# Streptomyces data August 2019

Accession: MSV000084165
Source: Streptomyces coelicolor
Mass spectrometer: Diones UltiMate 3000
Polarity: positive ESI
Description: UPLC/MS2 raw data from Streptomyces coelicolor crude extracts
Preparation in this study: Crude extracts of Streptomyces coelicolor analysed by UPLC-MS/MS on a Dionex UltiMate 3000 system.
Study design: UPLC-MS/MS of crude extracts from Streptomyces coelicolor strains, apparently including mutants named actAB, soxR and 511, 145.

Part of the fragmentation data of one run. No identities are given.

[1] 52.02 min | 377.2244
377.2222;100.0
359.2128;16.7
349.2271;14.9
332.2030;1.5
321.1609;1.6
309.1615;1.8
287.1665;1.7
269.1825;1.8
269.1534;34.3
241.1582;2.1
239.0818;2.3
161.0719;4.6
147.0551;6.0
135.0547;3.6

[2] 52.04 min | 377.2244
377.2223;100.0
360.1963;2.1
359.2116;18.0
349.2282;16.3
332.2002;1.6
309.1617;1.7
304.1580;2.4
287.1657;1.8
269.1537;34.0
239.0816;2.1
161.0716;4.8
147.0559;6.2
135.0562;2.2

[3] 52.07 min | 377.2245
377.2222;100.0
360.1946;2.2
359.2109;14.5
349.2278;14.2
332.2013;2.2
321.1554;1.6
320.1530;1.3
317.1644;1.4
307.1443;1.7
306.1712;1.3
287.1645;1.6
269.1535;31.4
241.1587;1.8
239.0826;3.8
161.0711;4.5
148.0630;1.6
147.0549;3.9
135.0556;2.0

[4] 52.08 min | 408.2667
408.2651;81.0
377.2229;17.9
376.2385;100.0
319.1692;5.1
246.1845;4.2

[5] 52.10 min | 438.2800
438.2772;14.5
420.2663;100.0
377.2205;13.8

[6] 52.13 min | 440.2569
440.2559;49.8
422.2440;28.6
408.2274;16.2
407.2283;18.6
380.8208;4.1
219.0765;60.4
218.0938;4.5
215.1526;4.2
201.0657;64.1
187.0504;24.8
177.0661;100.0
176.0694;5.1
175.0868;97.0

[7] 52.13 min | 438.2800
438.2774;18.3
420.2669;100.0
377.2216;14.9

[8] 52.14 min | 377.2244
377.2222;100.0
360.1962;3.6
359.2117;15.8
349.2268;14.1
332.1998;2.0
331.2147;1.5
309.1620;1.4
304.1571;1.7
269.1536;32.6
241.1595;3.9
239.0820;2.3
161.0711;4.6
148.0633;1.3
147.0553;6.2
135.0552;3.9

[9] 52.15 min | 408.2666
408.2659;100.0
377.2216;12.6
376.2385;71.9
278.2647;3.3
246.1865;5.1
232.2045;3.2
175.0864;3.5
51.0140;3.2

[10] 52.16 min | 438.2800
438.2764;38.0
420.2664;100.0
402.2554;4.7
377.2215;16.5
362.2361;4.8
359.2122;5.9
278.7338;4.1

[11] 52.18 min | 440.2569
440.2524;44.3
422.2411;28.3
408.2301;6.2
407.2290;8.5
390.2138;4.4
275.8328;4.7
219.0762;73.7
218.0923;7.3
201.0659;51.8
187.0503;22.2
177.0660;80.9
175.0867;100.0

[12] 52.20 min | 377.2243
377.2221;100.0
360.1939;4.5
359.2116;15.5
349.2284;16.5
332.2019;1.8
320.1534;1.4
309.1594;1.8
307.1442;1.4
287.1664;2.0
282.1853;1.9
269.1533;32.0
241.1588;4.8
161.0712;5.5
147.0553;4.9
135.0557;2.3

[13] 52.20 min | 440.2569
440.2547;40.1
422.2454;24.6
408.2284;5.3
407.2294;6.7
219.0766;61.3
201.0658;63.4
187.0509;20.0
177.0658;84.1
175.0867;100.0
161.0720;5.2

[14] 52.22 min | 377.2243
377.2222;100.0
360.1945;4.7
359.2104;15.9
349.2282;14.2
332.1997;1.7
321.1607;1.8
304.1577;1.9
287.1637;1.5
282.1867;2.1
269.1539;36.0
241.1587;3.9
239.0816;2.2
161.0710;6.3
147.0554;5.5
135.0556;2.2

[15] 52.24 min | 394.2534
394.2488;13.0
377.2223;100.0
359.2117;5.3
349.2275;4.7
269.1537;12.7

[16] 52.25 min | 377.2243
377.2221;100.0
360.1956;4.8
359.2102;14.6
349.2285;15.0
332.2000;1.8
269.1537;37.2
241.1596;2.3
239.0814;4.9
161.0712;4.0
147.0556;5.0
135.0557;2.1

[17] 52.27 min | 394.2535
394.2490;21.5
377.2223;100.0
359.2117;5.4
349.2273;6.0
269.1537;12.9

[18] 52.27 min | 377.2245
377.2223;100.0
360.1939;1.7
359.2122;15.4
349.2273;14.2
332.2014;1.4
322.1688;1.4
282.1833;1.6
269.1538;34.4
258.1842;1.5
241.1576;2.1
239.0814;2.5
161.0714;7.3
147.0555;4.8
135.0556;4.7
68.0504;2.0

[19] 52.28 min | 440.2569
440.2568;36.4
422.2453;21.8
408.2280;9.3
407.2295;8.5
231.1906;4.7
219.0768;49.1
218.0917;5.6
201.0658;45.8
187.0508;9.7
177.0660;86.7
176.0704;6.0
175.0867;100.0
111.0791;4.1
89.9308;4.5
87.9495;4.8

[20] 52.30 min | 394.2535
394.2489;39.0
377.2223;100.0
359.2117;5.4
349.2274;5.7
269.1537;12.8

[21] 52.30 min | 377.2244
377.2223;100.0
368.4566;1.4
360.1976;2.3
359.2113;14.1
349.2277;15.7
332.2022;2.4
309.1590;1.7
304.1582;1.5
295.1444;1.9
287.1638;2.3
269.1539;34.4
258.1859;1.6
161.0705;3.8
147.0555;4.8
135.0555;2.7

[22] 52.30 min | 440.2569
440.2556;31.1
422.2458;34.0
422.1403;5.6
408.2292;10.5
407.2309;10.2
372.2500;6.5
359.3185;6.6
306.7933;6.7
305.1254;6.6
270.3015;5.1
266.7003;5.7
227.8358;5.9
222.1860;7.1
219.0771;64.0
218.0924;7.5
201.0654;62.8
187.0515;11.1
177.0660;100.0
175.0867;91.0
88.9167;5.9
88.1094;5.2
71.0731;4.7
62.0020;5.1

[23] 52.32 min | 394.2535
394.2489;59.6
377.2223;100.0
359.2119;5.6
349.2274;4.9
269.1537;12.4
162.0663;4.2

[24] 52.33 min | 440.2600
440.2576;45.7
422.2448;26.5
407.2292;9.2
219.0766;58.9
218.0922;8.2
201.0656;55.6
187.0499;21.6
177.0662;96.0
175.0869;100.0

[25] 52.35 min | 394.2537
394.2489;100.0
377.2223;95.2
359.2115;6.1
349.2271;5.5
269.1537;13.0
162.0664;7.5

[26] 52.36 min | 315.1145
315.1124;100.0
297.1024;74.7
287.1189;3.2
280.1003;3.7
271.1234;19.3
269.1076;38.2
198.0556;17.1
195.2097;3.2
154.0655;13.2
144.0443;19.5
84.9604;3.0

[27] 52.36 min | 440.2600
440.2596;52.3
434.3108;8.3
422.2447;15.8
408.2265;9.6
407.2273;7.8
288.9626;8.1
267.9971;7.7
232.7495;7.8
222.1842;7.3
219.0769;75.3
201.0656;72.6
187.0504;12.0
186.2205;6.9
177.0658;100.0
175.0867;99.2
150.1448;7.8
101.9650;6.9
66.9453;6.1

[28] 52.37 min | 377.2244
377.2220;100.0
360.1957;3.3
359.2115;12.5
349.2279;15.0
317.1648;2.3
271.0421;2.1
269.1541;36.9
241.1602;2.3
161.0712;3.2
147.0555;4.2
145.0084;1.8
135.0552;2.7
92.0663;1.6
63.0307;1.5

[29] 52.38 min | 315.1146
315.1126;100.0
297.1027;86.6
280.1005;4.9
271.1237;23.9
269.1074;50.4
232.9289;4.5
198.0546;20.2
154.0655;21.3
144.0444;26.1

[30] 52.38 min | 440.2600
440.2545;38.6
422.2449;34.3
408.2280;7.2
339.8856;6.2
219.0767;76.7
201.0659;47.0
187.0515;8.8
177.0660;87.0
175.0867;100.0
71.0955;5.2
